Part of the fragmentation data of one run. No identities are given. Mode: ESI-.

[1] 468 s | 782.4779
60.859:19 60.862:21 96.708:14 102.451:14 108.003:12 113.296:14 215.302:100 249.300:13

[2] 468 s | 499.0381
66.047:9 272.007:10 453.033:100

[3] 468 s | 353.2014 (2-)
60.734:5 64.038:4 64.714:4 96.959:37 146.937:4 165.648:4 216.457:4 216.494:23 266.985:7 269.515:4 312.990:6 332.995:5 353.200:100

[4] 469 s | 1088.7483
143.118:66 153.917:27 155.082:87 186.126:30 197.129:100 197.168:26 240.066:28 256.202:57 293.744:25 328.304:34 508.351:42 548.850:24 893.623:42 1088.744:31

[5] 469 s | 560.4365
51.930:8 217.147:20 217.172:28 292.772:9 312.389:8 560.436:100

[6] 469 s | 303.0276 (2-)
60.984:23 68.707:16 79.956:11 89.107:13 126.213:10 150.200:11 157.611:11 213.014:13 216.989:42 254.986:27 257.022:100 282.978:29 283.003:15

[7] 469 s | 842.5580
60.981:100 63.884:62 103.895:61 114.062:52 191.865:56 548.395:61 713.619:71

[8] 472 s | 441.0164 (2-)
50.601:3 60.984:7 61.136:3 96.959:7 232.795:3 272.464:3 315.802:3 441.016:100 467.281:5

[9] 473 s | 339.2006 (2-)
59.316:2 60.983:4 91.714:2 97.004:2 180.906:2 183.011:7 192.243:2 278.984:4 290.986:5 298.994:4 318.981:4 321.051:2 339.200:100

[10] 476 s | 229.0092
214.862:1 229.009:100

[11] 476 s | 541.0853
60.984:9 60.987:6 76.954:5 101.849:5 119.909:5 195.023:15 213.014:78 293.721:6 494.399:6 497.094:100

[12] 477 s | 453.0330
60.984:7 107.045:4 121.006:4 121.965:4 141.861:5 143.011:26 213.014:49 239.009:7 257.006:4 366.978:5 453.033:100

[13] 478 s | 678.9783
60.981:33 166.992:100 302.238:18 314.989:17 373.199:11 401.093:11

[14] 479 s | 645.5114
59.013:100 90.870:21 172.077:21 182.786:21 501.184:21 645.509:33

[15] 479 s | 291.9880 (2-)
60.984:3 228.025:93 291.987:100

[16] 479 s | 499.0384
60.952:10 60.983:20 60.986:11 86.927:10 114.983:9 127.842:9 166.019:10 245.275:10 302.239:19 412.241:11 453.033:100

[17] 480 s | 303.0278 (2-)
60.984:23 62.432:10 65.315:10 65.961:9 67.933:11 68.274:11 73.087:12 79.956:11 102.441:10 129.830:10 144.871:13 146.272:10 168.839:9 182.521:9 216.989:25 254.983:12 257.022:100 262.993:22 282.977:50 289.022:11

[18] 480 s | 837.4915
60.988:34 178.834:14 279.233:100 302.190:37 705.844:21

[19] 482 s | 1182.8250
121.979:82 274.843:78 357.771:97 615.327:94 706.107:100

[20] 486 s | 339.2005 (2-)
56.275:2 60.933:5 68.753:2 103.833:2 115.282:2 125.745:2 126.633:2 146.936:2 183.011:11 187.385:2 214.951:14 214.976:4 278.983:3 290.988:5 298.994:4 302.229:5 318.983:8 339.200:100

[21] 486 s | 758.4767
60.980:81 60.983:100 89.979:62 137.136:64

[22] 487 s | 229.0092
229.009:100

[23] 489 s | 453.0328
143.011:25 213.014:52 225.831:5 309.786:5 358.288:6 453.034:100

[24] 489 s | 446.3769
54.800:3 56.820:4 59.575:3 60.985:8 65.377:4 83.568:4 163.076:36 446.377:100

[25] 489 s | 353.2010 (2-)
59.970:4 60.737:5 74.836:4 79.957:4 83.035:4 96.959:38 107.598:4 108.000:4 137.202:4 208.280:4 216.479:10 216.504:7 266.987:6 272.995:5 332.986:5 353.201:100

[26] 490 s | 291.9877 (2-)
77.964:4 228.025:100 291.987:98

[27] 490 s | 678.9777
60.984:19 60.987:9 119.875:9 166.992:100 263.249:10 309.222:10 314.987:19 403.171:9 605.771:10 678.970:10

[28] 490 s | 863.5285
60.981:90 60.984:63 183.784:55 213.014:100 302.234:71 388.406:45 672.738:56

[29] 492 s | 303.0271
60.986:28 79.022:11 130.995:10 153.108:10 214.992:13 216.989:32 224.873:12 236.225:12 254.986:13 257.022:100 262.837:12 262.993:15 279.990:13 282.981:36

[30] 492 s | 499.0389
150.131:13 213.014:14 302.231:13 357.187:12 453.035:100 484.768:12

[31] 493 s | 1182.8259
86.119:29 143.118:36 189.867:34 197.129:43 298.282:35 373.104:31 463.199:33 987.699:55 1182.821:100

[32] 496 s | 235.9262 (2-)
60.985:69 87.924:30 102.947:40 103.919:83 138.686:32 144.108:31 146.938:73 163.469:33 169.455:31 216.989:100

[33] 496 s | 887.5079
114.087:42 165.126:46 198.026:49 265.238:52 281.249:100 574.015:45 640.026:48 776.214:52

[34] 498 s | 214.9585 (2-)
51.211:12 60.630:16 68.994:12 93.920:11 94.590:13 116.995:11 122.893:41 125.872:44 128.995:19 157.863:13 166.992:72 167.008:17 186.897:32 194.987:100 195.007:28 216.883:12 218.934:25

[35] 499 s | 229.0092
229.009:100

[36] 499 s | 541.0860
60.987:11 61.028:5 108.909:5 195.024:11 213.014:83 276.810:6 389.465:6 497.096:100

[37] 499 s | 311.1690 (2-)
60.703:1 61.672:1 122.691:1 182.277:1 183.012:10 184.020:1 196.135:1 217.010:2 217.036:4 250.993:3 271.001:1 274.965:1 283.645:1 290.984:9 306.359:1 311.169:100

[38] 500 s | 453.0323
60.984:5 60.987:11 96.082:4 143.010:31 213.014:45 233.228:6 239.011:7 302.237:10 391.396:5 396.284:5 453.034:100

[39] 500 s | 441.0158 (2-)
53.771:4 60.808:4 60.811:6 75.723:3 96.959:6 174.321:3 199.492:5 212.986:3 215.675:20 250.995:3 258.013:3 331.515:4 420.989:4 441.017:100

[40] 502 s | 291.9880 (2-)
217.433:5 228.025:96 291.988:100

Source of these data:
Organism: Mus musculus
MS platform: Thermo Q Exactive HF-X Orbitrap
Study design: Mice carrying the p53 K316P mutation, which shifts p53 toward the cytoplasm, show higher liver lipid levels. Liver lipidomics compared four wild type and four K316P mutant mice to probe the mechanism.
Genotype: p53 K316P mutant
Method: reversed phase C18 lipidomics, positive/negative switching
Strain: C57BL/6J
Extract: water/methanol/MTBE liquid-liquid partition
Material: liver
Dataset: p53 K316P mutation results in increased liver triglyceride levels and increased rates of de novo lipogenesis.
